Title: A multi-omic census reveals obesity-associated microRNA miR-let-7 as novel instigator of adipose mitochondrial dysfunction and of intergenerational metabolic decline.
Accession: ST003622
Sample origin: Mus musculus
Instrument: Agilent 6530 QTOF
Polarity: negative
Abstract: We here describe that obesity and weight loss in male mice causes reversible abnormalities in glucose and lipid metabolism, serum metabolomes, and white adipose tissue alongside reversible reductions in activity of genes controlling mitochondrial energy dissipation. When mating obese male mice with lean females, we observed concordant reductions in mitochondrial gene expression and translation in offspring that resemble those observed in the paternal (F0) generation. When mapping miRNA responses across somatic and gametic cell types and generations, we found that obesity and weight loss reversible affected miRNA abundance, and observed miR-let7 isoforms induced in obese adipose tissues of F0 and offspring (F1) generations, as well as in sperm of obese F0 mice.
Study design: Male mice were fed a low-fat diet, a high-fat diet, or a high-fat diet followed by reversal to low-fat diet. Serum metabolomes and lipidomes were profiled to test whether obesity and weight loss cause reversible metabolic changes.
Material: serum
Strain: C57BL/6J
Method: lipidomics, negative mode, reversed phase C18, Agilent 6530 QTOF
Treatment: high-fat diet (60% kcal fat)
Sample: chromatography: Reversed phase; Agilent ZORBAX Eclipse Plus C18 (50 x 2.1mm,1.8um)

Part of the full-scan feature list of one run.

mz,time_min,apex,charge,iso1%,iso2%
276.996,9.32,3.2e3,-,-,-
403.124,9.32,1.4e3,-,-,-
367.004,9.33,1.5e3,-,-,-
181.073,9.33,1.5e3,-,-,-
423.137,9.33,1.5e3,-,-,-
471.025,9.33,1.1e3,-,-,-
155.007,9.34,2.8e3,-,-,-
113.074,9.34,2.6e3,-,-,-
421.160,9.35,1.8e3,-,-,-
202.037,9.35,1.4e3,-,-,-
203.031,9.36,1.7e3,-,-,-
221.003,9.36,1.8e3,-,-,-
307.029,9.36,1.3e3,-,-,-
179.061,9.37,1.5e3,-,-,-
438.973,9.37,1.4e3,-,-,-
744.998,9.37,1.1e3,-,-,-
454.118,9.38,1.6e3,-,-,-
602.978,9.39,1.6e3,-,-,-
192.963,9.39,1.2e3,-,-,-
159.080,9.40,2.2e3,-,-,-
423.142,9.40,1.1e3,-,-,-
197.967,9.41,1.6e3,-,-,-
520.968,9.41,1.4e3,-,-,-
297.086,9.41,1.3e3,-,-,-
482.159,9.41,1.1e3,-,-,-
352.215,9.42,1.2e3,-,-,-
155.033,9.43,1.4e3,-,-,-
171.101,9.43,1.1e3,-,-,-
489.285,9.44,1.6e3,-,-,-
499.173,9.44,1.3e3,-,-,-
766.729,9.46,3.1e3,1,53,-
217.126,9.46,2.4e3,-,-,-
311.173,9.46,1.3e3,-,-,-
239.001,9.46,1.2e3,-,-,-
198.979,9.46,1.4e3,-,-,-
151.006,9.46,1.4e3,-,-,-
203.029,9.47,1.6e3,-,-,-
423.135,9.47,1.3e3,-,-,-
833.010,9.47,1.3e3,-,-,-
382.134,9.47,1.1e3,-,-,-
288.022,9.48,1.9e3,-,-,-
284.272,9.48,1.2e3,-,-,-
396.991,9.48,1.1e3,-,-,-
365.034,9.49,1.7e3,-,-,-
277.185,9.49,1.6e3,-,-,-
482.154,9.49,1.5e3,-,-,-
239.004,9.49,1.2e3,-,-,-
374.997,9.50,3.1e3,-,-,-
321.006,9.50,2.7e3,-,-,-
101.007,9.50,2.1e3,-,-,-
138.024,9.50,1.4e3,-,-,-
389.034,9.50,1.3e3,-,-,-
736.716,9.51,1.7e3,1,50,-
796.739,9.51,1.7e3,1,52,-
307.032,9.51,1.5e3,-,-,-
772.694,9.51,1.1e3,-,-,-
113.992,9.52,1.9e3,-,-,-
277.189,9.52,1.8e3,-,-,-
155.009,9.53,2.7e3,-,-,-
301.013,9.53,1.4e3,-,-,-
233.032,9.53,1.2e3,-,-,-
155.033,9.54,1.6e3,-,-,-
151.002,9.54,1.5e3,-,-,-
367.005,9.54,1.5e3,-,-,-
146.972,9.54,1.5e3,-,-,-
226.004,9.54,1.2e3,-,-,-
751.008,9.55,1.4e3,-,-,-
882.753,9.55,1.3e3,1,63,-
225.022,9.56,1.6e3,-,-,-
181.076,9.56,1.3e3,-,-,-
397.227,9.56,1.2e3,-,-,-
113.074,9.57,2.5e3,-,-,-
269.250,9.57,1.2e3,-,-,-
279.236,9.58,2.6e3,-,-,-
101.003,9.58,2.1e3,-,-,-
307.029,9.58,1.4e3,-,-,-
217.126,9.59,2.6e3,-,-,-
174.006,9.59,2.0e3,-,-,-
441.003,9.59,2.0e3,-,-,-
389.030,9.59,1.4e3,-,-,-
142.120,9.59,1.3e3,-,-,-
234.982,9.59,1.2e3,-,-,-
138.024,9.60,1.2e3,-,-,-
485.014,9.61,1.6e3,-,-,-
489.281,9.61,1.1e3,-,-,-
219.011,9.62,1.8e3,-,-,-
423.140,9.62,1.2e3,-,-,-
225.027,9.63,1.6e3,-,-,-
353.205,9.63,1.5e3,-,-,-
301.011,9.63,1.3e3,-,-,-
240.100,9.64,1.4e3,-,-,-
223.144,9.65,2.9e3,-,-,-
403.008,9.65,2.4e3,-,-,-
309.178,9.65,2.2e3,-,-,-
299.148,9.65,1.5e3,-,-,-
469.204,9.65,1.1e3,-,-,-
159.080,9.65,2.0e3,-,-,-
226.000,9.65,1.4e3,-,-,-
195.088,9.65,1.3e3,-,-,-
352.218,9.65,1.3e3,-,-,-
192.964,9.65,1.2e3,-,-,-
155.004,9.66,2.6e3,-,-,-
321.007,9.66,2.3e3,-,-,-
605.006,9.66,1.5e3,-,-,-
520.969,9.66,1.4e3,-,-,-
529.024,9.66,1.2e3,-,-,-
489.287,9.67,1.4e3,-,-,-
301.015,9.68,1.3e3,-,-,-
724.998,9.68,1.1e3,-,-,-
365.034,9.69,2.2e3,-,-,-
465.017,9.69,1.2e3,-,-,-
269.093,9.70,2.2e3,-,-,-
745.004,9.70,1.3e3,-,-,-
806.996,9.70,1.2e3,-,-,-
581.032,9.70,1.1e3,-,-,-
375.182,9.70,1.4e3,-,-,-
288.021,9.71,1.8e3,-,-,-
225.018,9.71,1.6e3,-,-,-
284.994,9.72,1.2e3,-,-,-
139.010,9.72,1.1e3,-,-,-
134.050,9.73,1.3e3,-,-,-
401.138,9.73,1.3e3,-,-,-
499.040,9.73,1.2e3,-,-,-
367.003,9.74,1.4e3,-,-,-
786.710,9.74,1.2e3,1,68,-
766.731,9.75,2.3e3,1,57,-
810.753,9.75,2.2e3,1,74,-
182.993,9.75,1.5e3,-,-,-
750.734,9.75,1.8e3,1,63,-
160.060,9.75,1.2e3,-,-,-
325.186,9.75,1.2e3,-,-,-
387.191,9.76,1.6e3,-,-,-
221.004,9.77,1.8e3,-,-,-
523.007,9.77,1.7e3,-,-,-
307.029,9.77,1.6e3,-,-,-
311.172,9.77,1.2e3,-,-,-
212.101,9.77,1.2e3,-,-,-
239.001,9.78,1.3e3,-,-,-
159.115,9.79,1.4e3,-,-,-
441.003,9.80,1.9e3,-,-,-
288.018,9.80,1.6e3,-,-,-
430.160,9.80,1.2e3,-,-,-
397.229,9.80,1.1e3,-,-,-
447.031,9.81,2.1e3,-,-,-
277.188,9.81,2.0e3,-,-,-
423.138,9.81,1.4e3,-,-,-
219.008,9.81,1.2e3,-,-,-
101.004,9.82,2.3e3,-,-,-
253.036,9.82,1.7e3,-,-,-
198.979,9.82,1.4e3,-,-,-
396.990,9.82,1.2e3,-,-,-
581.034,9.83,1.3e3,-,-,-
337.232,9.84,1.5e3,-,-,-
415.309,9.84,1.4e3,-,-,-
269.247,9.84,1.2e3,-,-,-
160.065,9.84,1.2e3,-,-,-
219.011,9.86,1.7e3,-,-,-
684.981,9.86,1.5e3,-,-,-
181.074,9.86,1.5e3,-,-,-
156.031,9.86,1.1e3,-,-,-
311.171,9.89,1.4e3,-,-,-
464.138,9.89,1.1e3,-,-,-
285.185,9.89,2.8e3,-,-,-
299.145,9.89,1.4e3,-,-,-
340.129,9.89,1.3e3,-,-,-
239.001,9.89,1.3e3,-,-,-
212.106,9.89,1.1e3,-,-,-
390.007,9.90,1.4e3,-,-,-
146.975,9.90,1.2e3,-,-,-
284.995,9.90,1.2e3,-,-,-
879.039,9.91,1.3e3,-,-,-
297.248,9.91,1.2e3,-,-,-
499.173,9.92,1.2e3,-,-,-
356.971,9.93,1.3e3,-,-,-
465.016,9.93,1.2e3,-,-,-
155.009,9.94,2.7e3,-,-,-
113.075,9.94,2.7e3,-,-,-
366.998,9.94,1.4e3,-,-,-
422.134,9.95,3.2e3,-,-,-
179.061,9.95,1.5e3,-,-,-
160.064,9.95,1.1e3,-,-,-
859.012,9.95,1.1e3,-,-,-
376.104,9.96,2.0e3,-,-,-
299.150,9.96,1.4e3,-,-,-
687.008,9.96,1.3e3,-,-,-
390.005,9.97,1.2e3,-,-,-
340.127,9.98,1.3e3,-,-,-
382.135,9.98,1.1e3,-,-,-
389.028,9.99,1.3e3,-,-,-
284.991,9.99,1.2e3,-,-,-
469.213,9.99,1.2e3,-,-,-
308.003,9.99,1.2e3,-,-,-
487.306,9.99,1.1e3,-,-,-
489.286,10.00,1.5e3,-,-,-
423.138,10.01,1.4e3,-,-,-
233.035,10.01,1.2e3,-,-,-
383.013,10.01,1.2e3,-,-,-
142.121,10.01,1.1e3,-,-,-
826.998,10.02,1.3e3,-,-,-
171.104,10.02,1.1e3,-,-,-
